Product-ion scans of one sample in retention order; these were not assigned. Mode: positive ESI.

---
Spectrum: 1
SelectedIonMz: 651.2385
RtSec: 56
mass_to_charge: [105.0350, 165.1022, 188.0652, 199.0315, 261.1038, 313.1552, 337.1038, 338.1057, 339.1100, 365.1347, 366.1280, 400.3955, 427.2397, 448.8221, 492.9200]
abundance: [10, 8, 6, 9, 6, 8, 100, 42, 7, 5, 8, 8, 7, 8, 10]

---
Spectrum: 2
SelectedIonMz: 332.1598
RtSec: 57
mass_to_charge: [86.0696, 105.0343, 106.0368, 127.8763, 149.0600, 150.0614, 162.8896, 171.0979, 183.1006, 197.0729, 207.0487, 242.1492, 273.0997, 281.0756]
abundance: [5, 43, 5, 6, 100, 17, 4, 5, 5, 5, 6, 4, 5, 5]

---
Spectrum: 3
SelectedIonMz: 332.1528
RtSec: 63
mass_to_charge: [81.0164, 105.0341, 106.0364, 119.0260, 129.0527, 149.0599, 150.0631, 151.0643, 171.1006, 181.1554, 183.0980, 242.0163, 261.8722, 303.1806, 315.1924, 330.1270]
abundance: [6, 27, 9, 4, 5, 100, 19, 4, 4, 5, 6, 4, 4, 5, 4, 5]

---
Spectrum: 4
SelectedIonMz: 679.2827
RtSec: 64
mass_to_charge: [233.1599, 329.1776, 337.1058, 337.1486, 338.1126, 338.2612, 339.1157, 365.1355, 366.0320, 366.1364, 366.1968, 367.1407, 515.7215, 636.4462]
abundance: [5, 3, 44, 4, 6, 4, 5, 100, 4, 36, 5, 2, 5, 4]

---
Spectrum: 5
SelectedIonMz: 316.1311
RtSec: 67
mass_to_charge: [105.0325, 106.0409, 149.0592, 150.0645, 157.0861, 178.9704, 188.0762, 221.1950, 289.0515, 295.0878, 313.0921]
abundance: [21, 8, 100, 31, 6, 8, 6, 6, 6, 5, 7]

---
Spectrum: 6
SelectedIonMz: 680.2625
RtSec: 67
mass_to_charge: [261.1129, 337.1047, 338.1094, 365.1345, 366.1413, 367.1453, 368.1502, 381.1622, 413.1431, 501.0448, 633.9807]
abundance: [7, 52, 22, 100, 22, 6, 6, 7, 5, 6, 7]

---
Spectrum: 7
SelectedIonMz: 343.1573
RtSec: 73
mass_to_charge: [105.0326, 106.0404, 115.0542, 155.0688, 163.0747, 163.8885, 164.0797, 165.0844, 183.0968, 212.1638, 228.2046, 229.0734, 241.9545, 281.1791, 310.1790, 313.1977, 341.1085]
abundance: [38, 4, 7, 6, 100, 6, 18, 7, 5, 6, 7, 9, 6, 6, 6, 6, 8]

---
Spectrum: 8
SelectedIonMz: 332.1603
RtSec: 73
mass_to_charge: [105.0330, 106.0371, 115.0789, 135.0451, 149.0601, 150.0634, 151.0985, 183.1115, 185.1620, 186.1128, 202.8788, 228.0244, 241.1202, 278.1269, 287.0067, 293.1459, 296.0363, 296.2177]
abundance: [15, 3, 3, 3, 100, 12, 3, 2, 3, 3, 3, 2, 4, 3, 3, 3, 3, 3]

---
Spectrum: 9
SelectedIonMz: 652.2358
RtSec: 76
mass_to_charge: [105.0321, 121.1087, 133.9728, 205.0908, 215.0230, 303.1874, 337.0262, 337.1043, 337.1613, 338.1092, 339.1171, 355.2116, 363.0001, 365.1401, 489.1181, 522.6117, 544.6100, 592.9457]
abundance: [6, 5, 5, 5, 5, 5, 5, 100, 5, 24, 5, 5, 6, 5, 7, 5, 5, 5]

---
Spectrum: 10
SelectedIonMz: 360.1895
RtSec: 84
mass_to_charge: [105.0339, 106.0350, 107.8877, 141.0648, 163.0759, 164.0802, 165.0844, 199.0400, 203.0997, 250.0856, 288.9872, 295.1850, 319.1688, 331.0559, 331.2115]
abundance: [56, 4, 5, 5, 100, 13, 5, 5, 5, 6, 6, 5, 7, 5, 5]

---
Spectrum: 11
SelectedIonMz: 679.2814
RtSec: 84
mass_to_charge: [209.0303, 243.0996, 266.2597, 285.1000, 337.1041, 338.1091, 344.1740, 345.1485, 347.0608, 348.1840, 365.1353, 366.1385, 367.1421, 389.1140, 566.2952, 592.1570, 603.4543, 647.1949]
abundance: [6, 7, 4, 4, 54, 15, 5, 5, 4, 5, 100, 36, 10, 4, 5, 4, 4, 5]

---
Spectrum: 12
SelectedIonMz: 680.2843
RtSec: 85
mass_to_charge: [178.1255, 311.9427, 313.2046, 323.2452, 336.9167, 337.1020, 338.1071, 339.1102, 345.0081, 365.0751, 365.1367, 366.1358, 367.1406, 373.0887, 484.0744, 484.5514, 609.9872]
abundance: [8, 7, 7, 6, 6, 33, 22, 5, 6, 7, 100, 45, 5, 6, 7, 6, 9]

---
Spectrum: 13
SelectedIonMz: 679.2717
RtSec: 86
mass_to_charge: [247.0748, 262.1006, 288.9771, 313.8947, 327.2037, 337.1038, 338.1035, 339.1142, 365.1336, 366.1371, 382.2575, 395.1378, 413.2683, 459.5082, 490.9667, 500.9646, 508.4686, 658.8092]
abundance: [5, 7, 6, 5, 6, 50, 18, 6, 100, 40, 5, 5, 8, 6, 6, 5, 5, 6]

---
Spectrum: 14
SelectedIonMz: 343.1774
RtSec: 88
mass_to_charge: [105.0338, 106.0361, 120.0716, 123.0793, 137.0627, 137.1302, 163.0752, 164.0795, 165.0742, 181.0822, 183.1011, 185.1024, 188.1499, 265.1060, 299.0749, 325.1318, 328.3015, 341.2599]
abundance: [51, 7, 4, 3, 3, 4, 100, 18, 4, 4, 12, 3, 4, 3, 4, 3, 3, 5]

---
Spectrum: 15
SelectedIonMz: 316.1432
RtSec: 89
mass_to_charge: [105.0328, 106.0361, 111.0391, 129.0594, 131.9668, 149.0600, 150.0650, 159.0304, 171.0941, 194.0618, 203.0573, 211.0878, 219.2035, 239.2344, 293.9601]
abundance: [38, 5, 6, 6, 5, 100, 15, 7, 5, 5, 5, 8, 5, 5, 5]

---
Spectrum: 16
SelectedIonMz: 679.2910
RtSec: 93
mass_to_charge: [153.0526, 199.0680, 229.8564, 247.0060, 289.9784, 304.1437, 309.9198, 314.0673, 337.1036, 338.1069, 341.2626, 365.1349, 366.1380, 371.0982, 398.9886, 413.2561, 497.1315, 612.4450]
abundance: [5, 6, 5, 6, 6, 6, 6, 5, 46, 13, 5, 100, 39, 5, 5, 5, 6, 6]

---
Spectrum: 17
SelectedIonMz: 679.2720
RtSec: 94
mass_to_charge: [105.0322, 183.0307, 186.0449, 197.9643, 309.0559, 336.1472, 337.1054, 338.1101, 338.1770, 365.1339, 366.1389, 367.1541, 380.0837, 386.0921, 485.1949, 501.1025, 569.8492, 603.5226]
abundance: [5, 5, 6, 6, 6, 6, 62, 11, 5, 100, 34, 6, 5, 5, 6, 6, 6, 6]

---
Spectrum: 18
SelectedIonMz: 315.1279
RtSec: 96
mass_to_charge: [97.0691, 105.0354, 111.1166, 122.0952, 123.0417, 149.0591, 150.0625, 153.0230, 195.1378, 196.9752, 197.0841, 223.1004, 233.1902, 239.9668, 265.1091, 279.0891, 287.0571, 313.2116]
abundance: [5, 10, 4, 4, 4, 100, 13, 4, 3, 4, 8, 3, 5, 5, 4, 4, 4, 5]

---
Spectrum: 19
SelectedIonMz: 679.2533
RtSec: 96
mass_to_charge: [110.0711, 115.0063, 253.1242, 308.9440, 318.9130, 337.1048, 338.1048, 365.1348, 366.1391, 367.1402, 379.0107, 491.1428, 501.0935, 518.9365, 548.1001, 603.9671, 631.1002, 637.4745]
abundance: [7, 11, 7, 7, 7, 92, 16, 100, 24, 13, 7, 7, 9, 7, 7, 7, 7, 8]

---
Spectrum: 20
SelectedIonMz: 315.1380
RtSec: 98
mass_to_charge: [105.0327, 121.1003, 142.0821, 146.0410, 149.0592, 150.0642, 151.0665, 163.1486, 163.9547, 183.0200, 189.1630, 211.0676, 245.2282, 276.0253, 277.2018, 313.1535, 313.2293, 313.3595]
abundance: [18, 3, 3, 4, 100, 16, 3, 3, 3, 3, 3, 3, 3, 3, 4, 3, 3, 3]

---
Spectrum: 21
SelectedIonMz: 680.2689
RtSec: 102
mass_to_charge: [220.8609, 263.7610, 337.1018, 338.1092, 364.9802, 365.1335, 366.1380, 367.1363, 367.2780, 469.0400, 544.4987]
abundance: [7, 8, 55, 13, 10, 100, 28, 9, 7, 8, 10]

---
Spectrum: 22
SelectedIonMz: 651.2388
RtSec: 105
mass_to_charge: [267.9851, 337.0372, 337.1046, 338.1041, 365.1301, 409.1599, 413.2036, 439.1367, 477.9522, 522.2437, 544.5080, 585.3979, 603.4152, 619.4617]
abundance: [6, 8, 100, 27, 13, 7, 6, 6, 7, 6, 7, 7, 6, 7]

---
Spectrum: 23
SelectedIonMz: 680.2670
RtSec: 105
mass_to_charge: [170.9965, 213.0537, 337.1031, 337.8297, 338.1080, 365.1347, 366.1416, 367.1486, 439.1700, 518.0945]
abundance: [5, 6, 57, 5, 10, 100, 27, 5, 5, 5]

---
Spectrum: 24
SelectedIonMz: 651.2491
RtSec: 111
mass_to_charge: [181.0833, 221.0739, 281.0226, 337.1049, 338.1077, 338.1627, 339.1103, 352.0347, 355.1228, 363.1217, 366.1457, 415.1097, 441.2813, 460.0373, 496.8660, 499.4221, 526.5239, 550.7618]
abundance: [5, 5, 4, 100, 21, 7, 16, 5, 5, 5, 6, 4, 4, 4, 4, 5, 5, 5]

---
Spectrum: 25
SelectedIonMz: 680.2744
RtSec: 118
mass_to_charge: [140.0442, 240.0869, 247.1310, 261.1808, 287.1750, 323.2238, 331.2151, 337.1042, 338.1053, 360.0212, 361.1614, 365.1365, 366.1386, 367.1414, 476.1717]
abundance: [5, 5, 5, 5, 6, 4, 4, 46, 7, 6, 4, 100, 23, 8, 6]

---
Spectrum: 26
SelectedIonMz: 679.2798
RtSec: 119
mass_to_charge: [132.0970, 183.0334, 231.1121, 337.1018, 338.1095, 365.1342, 365.8125, 366.1413, 367.1375, 411.0845, 479.4487, 509.2086, 522.7027, 530.7473, 563.6110, 590.4696, 659.5239, 677.1537]
abundance: [4, 4, 4, 61, 10, 100, 4, 25, 13, 4, 4, 4, 4, 4, 5, 4, 4, 5]

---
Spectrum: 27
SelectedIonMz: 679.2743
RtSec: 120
mass_to_charge: [165.0819, 192.9914, 205.0994, 217.0863, 304.0883, 316.0508, 325.1462, 337.1045, 338.1090, 339.1577, 365.1330, 366.1404, 367.1348, 387.2339, 462.2486, 515.1754, 551.5317, 585.2106]
abundance: [5, 4, 5, 5, 5, 4, 4, 75, 15, 4, 100, 21, 5, 4, 4, 4, 4, 4]

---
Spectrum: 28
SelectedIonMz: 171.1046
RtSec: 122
mass_to_charge: [107.0839, 109.0322, 110.0295, 111.0448, 113.0088, 121.0519, 126.0327, 133.0609, 137.0325, 141.0536, 142.0583, 150.0154, 150.9715, 152.1058, 153.0932, 165.0436, 169.0497, 169.1170]
abundance: [29, 31, 21, 22, 14, 14, 14, 14, 19, 57, 13, 16, 13, 23, 14, 14, 100, 16]

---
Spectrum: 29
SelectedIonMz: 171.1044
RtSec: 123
mass_to_charge: [109.0307, 113.0595, 123.0727, 125.0970, 126.0293, 129.0166, 130.0046, 132.0003, 137.0325, 141.0541, 143.0317, 143.1030, 150.0641, 152.1045, 154.0751, 169.0161, 169.0501, 169.0865]
abundance: [20, 21, 24, 23, 30, 20, 22, 23, 23, 100, 28, 21, 24, 30, 24, 21, 57, 42]

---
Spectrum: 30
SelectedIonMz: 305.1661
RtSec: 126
mass_to_charge: [94.0104, 94.0444, 137.0607, 138.0618, 149.0526, 154.1246, 155.1036, 159.0932, 164.0668, 169.0653, 184.0706, 185.0836, 199.0851, 226.8522, 253.0871, 273.1183, 283.0260, 303.1482]
abundance: [8, 11, 100, 13, 8, 8, 8, 8, 8, 9, 9, 12, 9, 8, 8, 11, 9, 9]

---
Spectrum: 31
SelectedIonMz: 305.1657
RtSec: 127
mass_to_charge: [116.9979, 119.0824, 122.0357, 129.1027, 130.1006, 137.0594, 138.0635, 159.1383, 163.0725, 175.0765, 192.0673, 213.0945, 221.9675, 241.0854, 259.0946, 267.0585, 273.1656, 274.1153]
abundance: [8, 9, 15, 8, 7, 100, 11, 8, 8, 9, 9, 8, 9, 23, 15, 9, 8, 8]

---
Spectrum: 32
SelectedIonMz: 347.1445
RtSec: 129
mass_to_charge: [106.0371, 107.0406, 110.0361, 125.0584, 138.0277, 139.0380, 153.0560, 154.0589, 163.0735, 170.0567, 171.1136, 175.1081, 185.0815, 186.0815, 251.0850, 268.0667, 288.1025, 325.0925]
abundance: [6, 5, 5, 24, 4, 5, 17, 7, 6, 10, 5, 5, 100, 16, 5, 5, 5, 5]

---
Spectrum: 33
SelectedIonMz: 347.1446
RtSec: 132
mass_to_charge: [105.0710, 107.0518, 115.0513, 125.0590, 138.0352, 153.0530, 154.0609, 163.0548, 163.0743, 164.0761, 170.0537, 185.0801, 186.0816, 217.1158, 221.0731, 246.1496, 272.0956, 325.0515]
abundance: [9, 9, 9, 16, 9, 28, 18, 9, 12, 14, 22, 100, 20, 9, 9, 13, 9, 14]

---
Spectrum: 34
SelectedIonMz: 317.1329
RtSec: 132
mass_to_charge: [105.0322, 106.0351, 115.0555, 140.0655, 149.0598, 150.0621, 194.0556, 197.0817, 209.0760, 214.0971, 215.0815, 227.0915, 233.1085, 251.0834, 263.0876, 275.9661, 281.1014, 308.2563]
abundance: [31, 11, 7, 7, 100, 25, 11, 13, 9, 7, 7, 20, 8, 8, 7, 10, 12, 7]

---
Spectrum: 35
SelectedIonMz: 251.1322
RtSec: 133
mass_to_charge: [109.0826, 141.0885, 168.0507, 184.0544, 187.0770, 193.0688, 201.0479, 203.0488, 204.0558, 209.0636, 209.1328, 213.1061, 214.1494, 232.0778, 235.0582, 241.1295, 249.0446, 249.1121]
abundance: [54, 50, 52, 46, 44, 48, 46, 48, 50, 83, 44, 54, 54, 44, 50, 48, 44, 100]

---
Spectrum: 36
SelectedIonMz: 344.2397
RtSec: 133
mass_to_charge: [103.0529, 105.0319, 110.0346, 125.0608, 133.0310, 133.0869, 149.1181, 163.0752, 164.0804, 177.1124, 185.0565, 185.0806, 221.1369, 259.0623, 304.6746, 307.1157, 327.1987, 328.2296]
abundance: [7, 38, 7, 12, 8, 7, 7, 100, 23, 12, 7, 34, 11, 7, 7, 7, 12, 7]

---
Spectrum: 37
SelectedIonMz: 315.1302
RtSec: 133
mass_to_charge: [100.9705, 105.0339, 149.0590, 150.0653, 152.0556, 169.0445, 178.0619, 179.0362, 197.0823, 209.0778, 227.0887, 251.0891, 263.0879, 277.1251, 278.2165, 283.0951, 284.0536, 313.1661]
abundance: [8, 27, 100, 24, 15, 7, 11, 12, 13, 13, 11, 12, 11, 7, 8, 8, 8, 11]

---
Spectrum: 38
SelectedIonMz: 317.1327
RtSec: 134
mass_to_charge: [105.0332, 129.1069, 149.0586, 150.0623, 153.0502, 182.0550, 184.0679, 185.0797, 194.0574, 197.0813, 198.0847, 209.0822, 227.0920, 251.0878, 263.0897, 264.0962, 281.1034, 293.0609]
abundance: [21, 9, 100, 18, 11, 10, 11, 14, 24, 11, 13, 24, 17, 17, 23, 13, 18, 10]

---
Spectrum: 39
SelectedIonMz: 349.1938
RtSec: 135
mass_to_charge: [105.0342, 109.0319, 110.0360, 111.0423, 125.0607, 125.0970, 126.0653, 136.0428, 140.1172, 153.0552, 154.0657, 181.1073, 185.0078, 185.0824, 186.0846, 251.0882, 260.0640, 290.1038]
abundance: [14, 14, 31, 14, 43, 13, 13, 14, 18, 47, 25, 14, 14, 100, 21, 13, 15, 13]

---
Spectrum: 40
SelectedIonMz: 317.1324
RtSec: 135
mass_to_charge: [105.0329, 149.0598, 150.0632, 151.0388, 167.0692, 184.0733, 185.0778, 194.0580, 197.0804, 209.0806, 219.1006, 227.0894, 232.0731, 235.0985, 251.0916, 263.0925, 281.1011, 299.1068]
abundance: [33, 100, 16, 11, 11, 11, 20, 48, 50, 34, 12, 32, 11, 14, 14, 48, 41, 14]

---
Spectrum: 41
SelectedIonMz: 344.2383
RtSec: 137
mass_to_charge: [91.0518, 105.0343, 133.0862, 163.0753, 164.0790, 165.0774, 176.9679, 177.1113, 193.0412, 221.1373, 241.0894, 283.1734, 296.1938, 325.1393, 327.2017, 328.2010, 329.1056, 329.2077]
abundance: [4, 30, 29, 100, 12, 9, 4, 13, 4, 8, 4, 4, 4, 4, 65, 20, 4, 4]

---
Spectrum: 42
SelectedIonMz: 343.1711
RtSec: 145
mass_to_charge: [95.0503, 98.9706, 105.0333, 106.0351, 132.9736, 140.0456, 143.1077, 163.0756, 164.0784, 172.0459, 181.0500, 199.0580, 259.1381, 282.1734, 290.0867, 291.2019, 295.1304, 335.9868]
abundance: [6, 6, 48, 9, 6, 8, 6, 100, 10, 6, 15, 14, 7, 7, 7, 6, 6, 6]

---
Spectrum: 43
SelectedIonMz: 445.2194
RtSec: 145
mass_to_charge: [128.0630, 132.0810, 133.0975, 143.0863, 149.0938, 155.1059, 172.0876, 173.0906, 175.0764, 189.0154, 226.1129, 233.0828, 235.1305, 236.1140, 247.1327, 265.1422, 266.1476, 287.0874]
abundance: [10, 12, 10, 16, 9, 8, 15, 10, 8, 11, 8, 9, 10, 8, 36, 100, 15, 9]

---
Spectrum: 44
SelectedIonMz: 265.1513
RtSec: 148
mass_to_charge: [129.0736, 133.0676, 136.0427, 137.0593, 145.1045, 152.0433, 154.0380, 163.1130, 175.0731, 201.1324, 203.1223, 213.1137, 224.0606, 229.1226, 231.1000, 245.1067, 249.0476, 249.1116]
abundance: [37, 18, 19, 17, 25, 18, 19, 26, 31, 20, 17, 20, 17, 26, 21, 22, 19, 100]

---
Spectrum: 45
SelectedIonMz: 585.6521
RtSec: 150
mass_to_charge: [201.0901, 207.0830, 219.1181, 221.0796, 253.0926, 268.1674, 299.1333, 311.1461, 337.1023, 365.1451, 391.3448, 480.2180, 511.8095, 553.7936, 560.9754, 568.0471, 569.0236, 576.1218]
abundance: [44, 44, 44, 56, 79, 47, 44, 44, 100, 49, 47, 47, 49, 49, 47, 44, 53, 51]

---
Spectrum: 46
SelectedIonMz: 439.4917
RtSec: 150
mass_to_charge: [116.0364, 129.0993, 157.0707, 184.0570, 186.0259, 209.0462, 209.0917, 210.1183, 267.1441, 283.1026, 300.7344, 348.6590, 408.9628, 430.4719, 430.7290, 435.2422, 435.4764, 437.2366]
abundance: [9, 7, 6, 6, 6, 7, 6, 6, 6, 6, 7, 7, 7, 7, 7, 7, 11, 100]

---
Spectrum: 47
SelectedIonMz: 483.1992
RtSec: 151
mass_to_charge: [113.0933, 137.0595, 141.1192, 181.0509, 185.0916, 191.0623, 219.0122, 271.1582, 281.1342, 283.0842, 321.1254, 345.0783, 352.0531, 455.1798, 477.7784, 478.9830, 480.2719, 481.2606]
abundance: [16, 23, 16, 33, 21, 19, 17, 19, 24, 24, 16, 17, 17, 16, 16, 16, 17, 100]

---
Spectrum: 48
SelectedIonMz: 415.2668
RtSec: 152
mass_to_charge: [131.0697, 133.0861, 134.0901, 167.0984, 177.0816, 177.1106, 221.1368, 265.0995, 265.1756, 277.1231, 327.1900, 337.1468, 347.1609, 358.1075, 371.1596, 413.1835, 413.2187, 413.2537]
abundance: [10, 100, 11, 6, 7, 55, 10, 7, 8, 7, 10, 7, 7, 6, 7, 10, 7, 10]

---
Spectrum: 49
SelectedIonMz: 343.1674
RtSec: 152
mass_to_charge: [105.0339, 126.0260, 128.1103, 135.0774, 141.0908, 155.0787, 163.0751, 164.0776, 181.0489, 188.0981, 195.0296, 204.0813, 205.1250, 223.1301, 231.0396, 259.0485, 341.1529, 341.1985]
abundance: [69, 6, 6, 6, 7, 8, 100, 20, 20, 6, 6, 6, 6, 6, 6, 6, 6, 7]

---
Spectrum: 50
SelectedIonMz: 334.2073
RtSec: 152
mass_to_charge: [103.0503, 105.0329, 106.0350, 122.0382, 137.0743, 149.0596, 150.0617, 159.0630, 160.1344, 162.0990, 172.0564, 172.1049, 174.9871, 177.0498, 183.0173, 202.1347, 241.1850, 332.1385]
abundance: [7, 34, 15, 7, 7, 100, 14, 8, 11, 7, 7, 9, 9, 8, 7, 8, 7, 7]

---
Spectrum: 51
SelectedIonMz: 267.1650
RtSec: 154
mass_to_charge: [99.0458, 125.0947, 128.0630, 135.1191, 158.0341, 187.0752, 205.1165, 207.0956, 209.1127, 213.1169, 219.1006, 232.1228, 237.0744, 249.1120, 250.1186, 250.2100, 265.1039, 265.1415]
abundance: [14, 16, 15, 24, 14, 21, 15, 24, 19, 15, 36, 16, 15, 100, 41, 15, 21, 48]

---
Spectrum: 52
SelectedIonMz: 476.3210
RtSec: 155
mass_to_charge: [129.1016, 133.0862, 177.1125, 221.1359, 239.1563, 265.1397, 265.1621, 267.1545, 277.1331, 280.1432, 281.1525, 319.1654, 371.2311, 375.9901, 398.2227, 459.2806, 460.2769, 473.1917]
abundance: [16, 27, 24, 13, 14, 14, 13, 14, 10, 13, 11, 11, 17, 11, 12, 100, 19, 11]

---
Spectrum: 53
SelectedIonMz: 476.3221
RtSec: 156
mass_to_charge: [133.0853, 177.1120, 205.0596, 221.1378, 225.9964, 235.1192, 265.1640, 267.1578, 283.1789, 329.0911, 353.2167, 415.2561, 432.2520, 459.2782, 460.2813, 461.2845, 462.2927, 474.2823]
abundance: [9, 19, 6, 15, 6, 7, 7, 6, 11, 6, 11, 8, 8, 100, 19, 12, 9, 9]

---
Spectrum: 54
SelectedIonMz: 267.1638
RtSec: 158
mass_to_charge: [98.0038, 116.0597, 129.0710, 157.0628, 160.0525, 161.0582, 187.0740, 190.0363, 202.0923, 207.1001, 221.1506, 231.0959, 248.8719, 249.1103, 249.1465, 250.1139, 265.1017, 265.1414]
abundance: [5, 8, 8, 12, 5, 5, 9, 5, 6, 10, 5, 10, 5, 100, 10, 22, 7, 36]

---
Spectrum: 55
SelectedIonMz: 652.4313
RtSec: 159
mass_to_charge: [138.0654, 142.1105, 157.0633, 167.0650, 197.0172, 221.1299, 251.0775, 307.1496, 337.1043, 338.1077, 339.1043, 365.1368, 395.2208, 397.1264, 417.6898, 475.2222, 521.7623, 635.3847]
abundance: [6, 7, 7, 6, 7, 7, 7, 9, 100, 29, 9, 12, 7, 7, 7, 8, 6, 15]

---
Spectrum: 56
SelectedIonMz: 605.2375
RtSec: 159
mass_to_charge: [133.0883, 159.0454, 171.0772, 211.0618, 230.0770, 251.1228, 263.1962, 267.1545, 295.0792, 337.1043, 365.1326, 366.1350, 525.3243, 591.3561, 592.3488, 602.5853, 602.7220, 603.2106]
abundance: [27, 24, 26, 24, 26, 40, 26, 31, 25, 39, 100, 26, 31, 50, 33, 26, 27, 34]

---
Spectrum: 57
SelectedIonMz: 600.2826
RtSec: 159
mass_to_charge: [159.0832, 171.0876, 187.0771, 189.0901, 193.0844, 216.0768, 219.0534, 231.1002, 249.1118, 250.1157, 251.1248, 267.1216, 268.1239, 307.0982, 337.1112, 365.1392, 415.1418, 482.6670]
abundance: [10, 10, 10, 8, 8, 14, 8, 10, 100, 20, 14, 76, 9, 10, 11, 19, 7, 8]

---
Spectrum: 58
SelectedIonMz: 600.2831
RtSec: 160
mass_to_charge: [159.0780, 204.0746, 205.0865, 206.0915, 219.1036, 231.0982, 237.1295, 249.1119, 250.1141, 251.1292, 267.1227, 268.1254, 337.1031, 339.1158, 365.1338, 443.5100, 482.6715, 588.0615]
abundance: [9, 5, 7, 10, 11, 7, 5, 100, 24, 20, 83, 16, 11, 6, 13, 5, 5, 5]

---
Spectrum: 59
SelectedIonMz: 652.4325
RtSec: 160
mass_to_charge: [101.0244, 132.1107, 219.0983, 249.1073, 307.1563, 327.0851, 337.0045, 337.1053, 338.1067, 339.1140, 339.1845, 342.0418, 349.0438, 396.1938, 413.0906, 493.1102, 531.1827, 635.3843]
abundance: [8, 7, 8, 10, 12, 7, 7, 100, 15, 7, 7, 7, 7, 8, 8, 8, 8, 35]

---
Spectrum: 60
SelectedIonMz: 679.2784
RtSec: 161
mass_to_charge: [133.0974, 227.0586, 255.0638, 295.0807, 315.1182, 323.1502, 337.1030, 365.1354, 366.1384, 367.1396, 375.4157, 415.2106, 432.0947, 433.0540, 435.1128, 472.1108, 502.1890, 676.2899]
abundance: [8, 9, 8, 8, 11, 8, 69, 100, 37, 10, 9, 8, 10, 9, 9, 9, 9, 8]

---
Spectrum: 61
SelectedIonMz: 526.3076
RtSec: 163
mass_to_charge: [110.0335, 131.0478, 137.0583, 151.0422, 151.0690, 181.0484, 189.0951, 201.0900, 219.0987, 250.0714, 265.1414, 283.1518, 305.1430, 322.1057, 327.1711, 328.1534, 444.1001, 500.2258]
abundance: [42, 39, 34, 36, 44, 100, 37, 58, 53, 36, 42, 58, 44, 36, 39, 34, 41, 37]

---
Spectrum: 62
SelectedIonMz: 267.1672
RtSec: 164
mass_to_charge: [91.0498, 97.1004, 105.0708, 127.0592, 129.0729, 145.0718, 151.0373, 167.0212, 215.1104, 221.0056, 233.1142, 234.0197, 246.1505, 247.1309, 249.1122, 252.2076, 265.1079, 265.1408]
abundance: [21, 19, 31, 22, 24, 25, 20, 26, 22, 22, 20, 21, 29, 24, 100, 21, 38, 67]

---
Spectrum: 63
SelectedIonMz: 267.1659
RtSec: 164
mass_to_charge: [92.0562, 109.0992, 111.0768, 129.0504, 151.0667, 162.0710, 165.0690, 191.1063, 209.1269, 221.0382, 227.9583, 248.1698, 249.1118, 249.1479, 250.1140, 251.1150, 265.1077, 265.1416]
abundance: [10, 14, 10, 10, 10, 10, 16, 13, 15, 16, 10, 10, 100, 17, 32, 11, 21, 60]

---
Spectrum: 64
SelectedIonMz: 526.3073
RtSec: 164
mass_to_charge: [108.0488, 129.0730, 137.0580, 147.0784, 149.0695, 165.0792, 241.0768, 247.0959, 250.1218, 265.1383, 266.1526, 267.1581, 283.1501, 313.0920, 329.0981, 370.1757, 375.0421, 419.0602]
abundance: [42, 47, 77, 37, 37, 49, 42, 40, 39, 82, 54, 100, 42, 56, 42, 46, 40, 51]

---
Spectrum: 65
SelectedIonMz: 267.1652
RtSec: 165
mass_to_charge: [109.0743, 115.0564, 116.0600, 120.0760, 131.0457, 149.0917, 151.0423, 160.0450, 171.1146, 173.0605, 181.0502, 187.0786, 238.0488, 249.1149, 249.1486, 250.2571, 265.1021, 265.1425]
abundance: [20, 22, 28, 19, 19, 21, 19, 19, 22, 30, 19, 19, 22, 60, 31, 19, 27, 100]

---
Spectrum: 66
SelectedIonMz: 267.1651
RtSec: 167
mass_to_charge: [105.0648, 115.0528, 130.0439, 141.0692, 145.0668, 174.0635, 185.0673, 191.1398, 203.0658, 203.1367, 205.0845, 206.0907, 219.0947, 220.0994, 249.1111, 249.1482, 265.1036, 265.1398]
abundance: [47, 66, 43, 40, 87, 46, 34, 34, 37, 46, 48, 43, 33, 42, 94, 66, 70, 100]

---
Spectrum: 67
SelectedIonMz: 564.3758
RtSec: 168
mass_to_charge: [133.0865, 177.1120, 178.1185, 189.0757, 221.1403, 265.1642, 281.0726, 301.0969, 309.1909, 328.2009, 338.1992, 342.1229, 365.1267, 398.2467, 459.2842, 547.3316, 548.3361, 562.2576]
abundance: [31, 15, 10, 8, 14, 17, 8, 7, 9, 9, 7, 7, 13, 8, 8, 100, 68, 7]

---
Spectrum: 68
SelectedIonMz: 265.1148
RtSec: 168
mass_to_charge: [103.0550, 107.0839, 125.0957, 141.0685, 157.0634, 171.1008, 173.0581, 189.1095, 190.0620, 203.0703, 205.0869, 219.0948, 227.1296, 235.0637, 245.1346, 247.0895, 249.1129, 250.1153]
abundance: [40, 33, 46, 26, 34, 41, 70, 28, 32, 26, 41, 24, 52, 51, 41, 38, 100, 66]

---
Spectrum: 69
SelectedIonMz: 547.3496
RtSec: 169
mass_to_charge: [131.0736, 133.0856, 177.1126, 178.1177, 219.1213, 221.1367, 222.1466, 223.1541, 248.1106, 265.1609, 283.1777, 309.1893, 310.1945, 376.6808, 397.2498, 415.2487, 503.3092, 504.3066]
abundance: [15, 100, 80, 23, 22, 28, 16, 17, 15, 29, 17, 19, 23, 16, 18, 16, 26, 17]

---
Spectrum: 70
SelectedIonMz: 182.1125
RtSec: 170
mass_to_charge: [97.9722, 100.9905, 107.0700, 108.0727, 111.0140, 122.9735, 123.1158, 138.0271, 141.9582, 147.0785, 151.0741, 153.0660, 154.0703, 160.0752, 163.0304, 163.1327, 164.1369, 165.1372]
abundance: [2, 3, 19, 4, 2, 3, 2, 2, 6, 2, 2, 3, 2, 3, 4, 100, 14, 2]

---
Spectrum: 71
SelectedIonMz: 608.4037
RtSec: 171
mass_to_charge: [133.0843, 138.0328, 143.1173, 232.0532, 255.0989, 267.1580, 268.1634, 283.0459, 303.1149, 309.1854, 325.1033, 365.1346, 432.1735, 557.6326, 591.3574, 592.3598, 605.2310, 606.2222]
abundance: [11, 7, 7, 7, 8, 100, 18, 8, 8, 9, 8, 16, 8, 7, 39, 9, 7, 8]

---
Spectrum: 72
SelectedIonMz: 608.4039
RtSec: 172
mass_to_charge: [133.0869, 177.1107, 181.0491, 249.1380, 267.1563, 268.1542, 283.1731, 359.1807, 365.1368, 366.1367, 398.7030, 472.6513, 481.6674, 485.0551, 552.6857, 591.3604, 592.3650, 606.2857]
abundance: [10, 10, 6, 8, 100, 23, 6, 6, 37, 9, 6, 5, 6, 7, 6, 57, 17, 6]

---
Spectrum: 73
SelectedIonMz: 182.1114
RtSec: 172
mass_to_charge: [101.0971, 107.0692, 119.0542, 126.0439, 131.0354, 137.0930, 139.1094, 145.0178, 145.1243, 147.0391, 159.9668, 160.0737, 161.0729, 163.1328, 164.1364, 165.1369, 167.1010, 180.0828]
abundance: [4, 24, 3, 3, 3, 2, 4, 2, 2, 2, 3, 5, 2, 100, 12, 3, 2, 4]

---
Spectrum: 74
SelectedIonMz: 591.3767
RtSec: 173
mass_to_charge: [131.0701, 133.0863, 134.0888, 163.0751, 167.0728, 177.1121, 178.1173, 221.1403, 222.1443, 265.1635, 267.1516, 309.1923, 327.1961, 346.1246, 353.2178, 371.2265, 441.2690, 503.3096]
abundance: [18, 100, 17, 16, 25, 87, 18, 44, 22, 24, 28, 31, 17, 15, 25, 16, 15, 21]

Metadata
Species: Homo sapiens
Acquired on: maXis
This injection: material: skin swab
Study: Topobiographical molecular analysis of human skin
